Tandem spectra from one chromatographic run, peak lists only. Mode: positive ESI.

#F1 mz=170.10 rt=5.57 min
170.0965 100
146.9618 7
128.9510 8
93.0579 20
92.0501 15

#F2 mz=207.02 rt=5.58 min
184.0015 34
165.9910 13
143.0162 26
133.9748 48
129.9796 4
116.9723 26
115.9644 100
55.0187 24

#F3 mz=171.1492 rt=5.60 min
171.1494 100
94.0611 3
89.0716 60
83.0862 17
72.0452 56
69.0706 3
55.0551 10

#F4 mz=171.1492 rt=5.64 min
171.1493 100
93.0580 3
89.0716 57
83.0863 15
72.0452 55
69.0706 3
55.0551 10

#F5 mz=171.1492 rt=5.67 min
171.1493 100
89.0716 60
83.0863 15
72.0452 55
69.0706 2
55.0551 9

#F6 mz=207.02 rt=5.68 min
184.0014 28
165.9911 9
156.9913 6
143.0164 21
133.9747 48
116.9722 30
115.9644 100
55.0187 21

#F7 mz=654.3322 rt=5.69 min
654.3331 5
637.3056 100
581.2430 55
525.1810 27
393.0872 5
337.0234 10
175.0159 5
147.1167 17
141.0708 5
91.0551 5
83.0498 29
57.0708 21

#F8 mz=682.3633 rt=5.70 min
682.3639 100
651.6590 2
637.3055 5
581.2441 19
525.1811 9
239.0479 2
228.0152 2
84.0790 2
83.0499 3
57.0709 3

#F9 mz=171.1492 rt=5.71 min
171.1493 100
94.0610 3
89.0716 58
83.0863 15
72.0452 50
55.0552 9

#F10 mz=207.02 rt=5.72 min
184.0019 26
165.9910 11
156.9908 8
143.0162 22
133.9749 48
116.9723 29
115.9645 100
55.0187 21

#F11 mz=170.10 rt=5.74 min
170.0965 100
146.9613 5
128.9510 6
93.0579 19
92.0501 13
65.0394 2
55.9352 1

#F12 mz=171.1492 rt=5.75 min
171.1493 100
89.0716 59
83.0863 13
72.0452 55
65.9497 6
55.0551 9

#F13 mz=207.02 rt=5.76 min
184.0017 26
165.9915 10
156.9910 7
143.0163 18
133.9749 47
129.9799 4
116.9722 25
115.9645 100
55.0188 18

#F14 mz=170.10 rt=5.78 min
170.0965 100
146.9615 6
128.9509 7
93.0578 20
92.0500 13
55.9352 1

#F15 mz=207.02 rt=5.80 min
184.0016 25
165.9910 11
156.9904 6
143.0165 16
133.9748 46
116.9723 30
115.9645 100
66.0474 7
55.0187 12

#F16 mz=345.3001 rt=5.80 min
327.2896 100
123.1172 8
111.1171 8
109.1016 9
97.1016 25
95.0860 33
85.1018 8
83.0861 27
81.0705 23
71.0862 21
69.0707 9
67.0821 9
67.0550 9
57.0708 27

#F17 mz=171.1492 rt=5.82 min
171.1492 100
94.0610 3
89.0715 61
83.0863 14
72.0451 60
65.9479 6
55.0551 9

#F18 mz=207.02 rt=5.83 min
184.0018 30
165.9911 10
156.9913 9
143.0164 23
133.9749 48
116.9722 30
115.9644 100
55.0187 18

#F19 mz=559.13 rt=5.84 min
559.1319 100
397.3138 15
396.3055 3
128.0711 12
91.0110 3

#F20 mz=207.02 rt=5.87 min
184.0016 23
165.9905 9
156.9908 7
143.0163 17
133.9748 45
116.9722 30
115.9644 100
115.0215 5
55.0187 13

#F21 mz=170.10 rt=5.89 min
170.0965 100
153.0701 1
146.9614 5
128.9510 6
93.0579 20
92.0501 12
55.9352 1

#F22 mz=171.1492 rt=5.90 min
171.1493 100
94.0612 3
89.0716 57
83.0863 15
72.0452 54
69.0706 3
66.9544 2
55.0552 9

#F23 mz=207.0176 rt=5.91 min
184.0016 35
165.9915 9
156.9909 7
143.0161 20
133.9747 46
116.9723 29
115.9644 100
66.0425 9
55.0187 19

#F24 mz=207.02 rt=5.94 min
184.0016 27
165.9910 12
156.9909 6
143.0164 16
133.9748 50
129.9800 5
116.9723 30
115.9644 100
55.0188 17

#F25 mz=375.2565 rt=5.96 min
375.2569 5
343.2304 16
193.0528 43
175.0425 51
161.0269 6
143.0163 100
115.0214 13
89.0062 14
85.1019 16
71.0863 29
57.0707 27
55.0187 54

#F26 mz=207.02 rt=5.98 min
184.0016 28
165.9913 11
156.9909 6
143.0163 21
133.9749 43
116.9723 30
115.9645 100
55.0187 16

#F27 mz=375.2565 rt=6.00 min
375.2538 10
343.2307 18
193.0529 43
175.0424 53
161.0263 4
143.0163 100
115.0216 15
89.0062 11
85.1019 12
71.0863 27
57.0708 25
55.0188 48

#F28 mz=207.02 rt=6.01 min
184.0015 27
165.9912 8
156.9909 6
143.0163 15
133.9749 47
116.9721 29
115.9644 100
84.9462 4
55.0187 15

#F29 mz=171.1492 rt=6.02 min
171.1492 100
89.0715 63
83.0862 15
72.0451 58
69.0706 3
66.9560 3
55.0551 11

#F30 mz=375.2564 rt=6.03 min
375.2557 8
343.2297 14
193.0535 29
175.0424 29
143.0163 100
115.0214 13
89.0061 11
85.1017 10
71.0863 20
57.0707 24
55.0187 62

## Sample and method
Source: Epicoccum nigrum
Acquired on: Q Exactive Plus
Preparation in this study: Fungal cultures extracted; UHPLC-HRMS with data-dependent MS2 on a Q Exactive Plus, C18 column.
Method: UHPLC-HRMS ddMS2 C18 Q Exactive Plus
Project: environmental fungi dataset 01
